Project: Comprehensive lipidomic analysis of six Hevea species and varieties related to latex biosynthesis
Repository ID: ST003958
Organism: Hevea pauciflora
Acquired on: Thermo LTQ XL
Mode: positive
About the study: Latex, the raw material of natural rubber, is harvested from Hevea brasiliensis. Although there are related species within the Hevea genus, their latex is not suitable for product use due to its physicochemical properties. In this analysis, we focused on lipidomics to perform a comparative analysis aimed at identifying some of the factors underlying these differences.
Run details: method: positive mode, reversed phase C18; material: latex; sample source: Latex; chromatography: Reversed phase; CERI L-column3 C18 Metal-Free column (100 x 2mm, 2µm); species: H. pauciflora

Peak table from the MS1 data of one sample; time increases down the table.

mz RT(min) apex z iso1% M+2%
665.5 20.33 7.4e4 - - -
686.4 20.33 1.4e4 - - -
663.5 20.47 3.9e5 - - -
337.3 20.54 5.4e4 1 21 -
313.3 20.54 4.4e4 1 19 -
616.5 20.54 3.8e4 1 25 -
575.5 20.54 3.1e4 1 45 -
631.5 20.54 2.7e4 1 39 -
610.5 20.54 1.8e4 - - -
638.6 20.54 1.6e4 - - -
641.5 20.61 6.5e4 1 39 -
339.3 20.61 2.8e4 - - -
601.5 20.68 2.3e4 1 41 -
657.5 20.68 1.7e4 1 47 -
636.6 20.68 1.4e4 1 43 -
664.6 20.68 1.4e4 1 40 -
791.3 20.68 1.3e4 - - -
684.6 20.81 1.1e4 - - -
565.6 20.93 7.7e3 - - -
335.3 20.97 9.1e3 - - -
866.7 21.13 2.9e4 1 50 -
844.7 21.13 2.5e4 1 54 -
682.6 21.13 1.6e4 1 22 -
671.5 21.20 1.4e4 - - -
649.5 21.27 2.3e4 - - -
1042.8 21.27 2.0e4 1 62 -
1019.7 21.27 8.6e3 1 69 -
694.6 21.27 7.8e3 - - -
979.7 21.34 5.9e4 1 65 28
1024.8 21.34 2.0e4 1 58 -
1304.9 21.34 1.7e4 1 72 -
1309.8 21.34 1.4e4 - - -
291.2 21.34 8.1e3 - - -
784.7 21.41 1.0e4 1 54 -
756.6 21.41 8.0e3 1 47 -
617.5 21.47 4.1e4 1 31 -
577.5 21.47 1.4e4 1 45 -
313.3 21.47 1.3e4 - - -
633.5 21.47 1.0e4 - - -
339.3 21.54 2.6e4 1 20 -
848.7 21.54 1.2e4 - - -
419.4 21.61 1.2e4 - - -
475.4 21.61 1.1e4 - - -
643.5 21.75 1.1e5 1 38 9
341.3 21.75 5.3e4 1 15 -
337.3 21.75 4.8e4 - - -
603.5 21.75 4.1e4 1 36 -
659.5 21.75 3.3e4 1 41 -
638.6 21.75 2.8e4 1 42 -
666.6 21.75 2.5e4 - - -
961.7 21.75 2.4e4 1 55 23
1276.9 21.75 1.3e4 1 61 -
591.4 22.02 1.2e4 - - -
778.7 22.16 2.4e4 1 56 -
750.6 22.16 1.8e4 - - -
497.2 22.16 9.9e3 - - -
674.6 22.16 9.2e3 - - -
682.6 22.23 1.5e4 1 44 -
792.2 22.23 1.2e4 - - -
854.7 22.23 9.1e3 - - -
859.6 22.23 9.1e3 1 70 -
894.7 22.23 8.0e3 - - -
1248.9 22.23 7.8e3 - - -
880.7 22.36 1.0e4 1 51 -
902.7 22.36 9.9e3 1 38 -
884.7 22.43 2.4e4 - - -
1283.8 22.43 1.3e4 1 67 -
1278.9 22.43 1.3e4 1 88 -
889.7 22.50 6.4e4 1 67 20
912.7 22.50 4.4e4 1 58 -
867.7 22.50 3.0e4 1 50 18
905.6 22.50 2.8e4 1 63 -
570.4 22.50 2.0e4 - - -
397.4 22.50 1.8e4 - - -
812.7 22.50 1.1e4 - - -
784.7 22.50 8.6e3 - - -
645.5 22.64 3.0e4 1 38 -
970.8 22.64 2.4e4 1 67 -
942.8 22.64 2.1e4 - - -
339.3 22.64 1.6e4 - - -
859.6 22.64 1.2e4 - - -
341.3 22.64 1.1e4 - - -
835.6 22.71 1.5e4 1 64 -
706.6 22.71 1.3e4 - - -
830.7 22.71 1.0e4 1 42 -
1066.8 22.77 9.9e3 - - -
397.4 22.91 1.9e4 1 29 -
1255.8 22.91 1.3e4 1 84 -
1250.9 22.91 1.1e4 1 92 -
861.7 22.98 7.6e4 1 64 18
856.7 22.98 6.5e4 1 67 23
884.7 22.98 5.0e4 1 57 16
877.6 22.98 3.0e4 1 59 -
715.2 23.05 1.6e4 1 48 -
904.7 23.12 1.4e4 1 59 -
882.7 23.12 1.3e4 - - -
341.1 23.12 8.4e3 - - -
647.3 23.25 6.4e4 1 58 -
1285.9 23.25 1.4e4 1 98 -
647.4 23.38 9.1e4 1 38 -
647.3 23.38 8.9e4 1 45 -
647.3 23.38 7.9e4 1 42 -
647.3 23.38 7.0e4 1 58 -
647.2 23.38 5.5e4 1 55 -
647.2 23.38 4.8e4 1 64 -
647.2 23.38 4.6e4 1 67 -
647.2 23.38 4.3e4 1 67 -
647.2 23.38 4.0e4 1 59 -
648.3 23.38 3.6e4 - - -
648.3 23.38 3.5e4 - - -
647.5 23.43 1.8e7 1 0 -
647.2 23.43 4.7e4 1 65 -
648.4 23.43 3.8e4 - - -
648.4 23.43 3.8e4 - - -
647.1 23.43 3.4e4 - - -
355.2 23.43 2.9e4 - - -
648.3 23.43 2.8e4 - - -
1129.9 23.43 2.7e4 - - -
647.1 23.43 2.6e4 - - -
648.1 23.43 2.6e4 1 63 -
648.0 23.43 2.3e4 - - -
647.1 23.43 2.3e4 - - -
647.0 23.43 2.1e4 - - -
647.0 23.43 2.1e4 - - -
647.1 23.43 2.1e4 - - -
647.0 23.43 1.9e4 - - -
647.0 23.43 1.8e4 - - -
646.9 23.43 1.6e4 - - -
646.9 23.43 1.5e4 - - -
646.9 23.43 1.5e4 - - -
646.8 23.43 1.4e4 - - -
646.9 23.43 1.4e4 - - -
646.8 23.43 1.3e4 - - -
646.7 23.43 1.2e4 - - -
646.8 23.43 1.2e4 - - -
646.7 23.43 1.1e4 - - -
646.7 23.43 1.1e4 - - -
646.8 23.43 9.6e3 - - -
647.5 23.46 1.8e7 1 0 -
648.5 23.46 8.0e6 1 0 4
347.2 23.46 5.0e4 - - -
403.2 23.46 4.1e4 - - -
647.8 23.46 3.9e4 1 42 -
591.4 23.46 3.7e4 - - -
647.8 23.46 3.3e4 1 50 -
648.2 23.46 2.9e4 1 57 -
501.3 23.46 2.8e4 1 35 -
1129.9 23.46 2.8e4 - - -
648.0 23.46 2.7e4 1 61 -
239.1 23.46 2.1e4 - - -
459.3 23.46 2.0e4 - - -
1106.6 23.46 1.7e4 - - -
646.9 23.46 1.6e4 - - -
1010.5 23.46 1.3e4 1 60 -
646.6 23.46 1.0e4 - - -
1228.9 23.46 7.9e3 - - -
647.5 23.47 1.7e7 1 0 -
648.5 23.47 7.6e6 1 0 4
647.7 23.47 6.3e4 1 26 -
647.7 23.47 6.1e4 1 27 -
647.7 23.47 6.0e4 1 27 -
647.7 23.47 5.6e4 1 29 -
647.7 23.47 4.9e4 1 34 -
647.7 23.47 4.2e4 1 39 -
647.8 23.47 4.1e4 1 40 -
647.7 23.47 3.9e4 1 42 -
663.5 23.47 3.7e4 1 40 -
647.8 23.47 3.1e4 1 53 -
648.2 23.47 2.5e4 1 66 -
1146.6 23.47 1.1e4 - - -
647.5 23.52 1.2e7 1 0 -
648.5 23.52 5.2e6 - - -
837.7 23.58 8.5e4 1 56 -
832.7 23.58 5.4e4 1 50 -
853.6 23.58 3.2e4 - - -
863.7 23.65 1.2e5 1 59 15
397.4 23.65 3.5e4 - - -
741.7 23.65 2.8e4 - - -
858.7 23.71 9.5e4 1 56 -
886.8 23.71 7.3e4 1 55 19
818.7 23.71 5.3e4 1 65 -
846.7 23.71 4.3e4 - - -
879.6 23.71 4.1e4 1 59 -
1257.9 23.71 2.4e4 1 70 -
1252.9 23.71 2.4e4 1 80 -
647.5 23.78 1.9e6 - - -
1203.8 23.84 1.1e4 1 76 -
1198.9 23.84 1.0e4 - - -
884.7 23.98 3.3e4 1 64 -
906.7 23.98 2.9e4 1 76 -
922.7 23.98 1.0e4 - - -
929.8 23.98 9.6e3 - - -
699.6 24.05 6.3e4 1 42 20
1229.9 24.05 2.3e4 1 57 -
1224.9 24.05 1.8e4 1 77 -
782.7 24.05 1.6e4 1 41 -
754.6 24.05 1.5e4 1 36 -
721.6 24.05 7.7e3 - - -
791.2 24.18 3.0e4 - - -
716.2 24.18 9.8e3 - - -
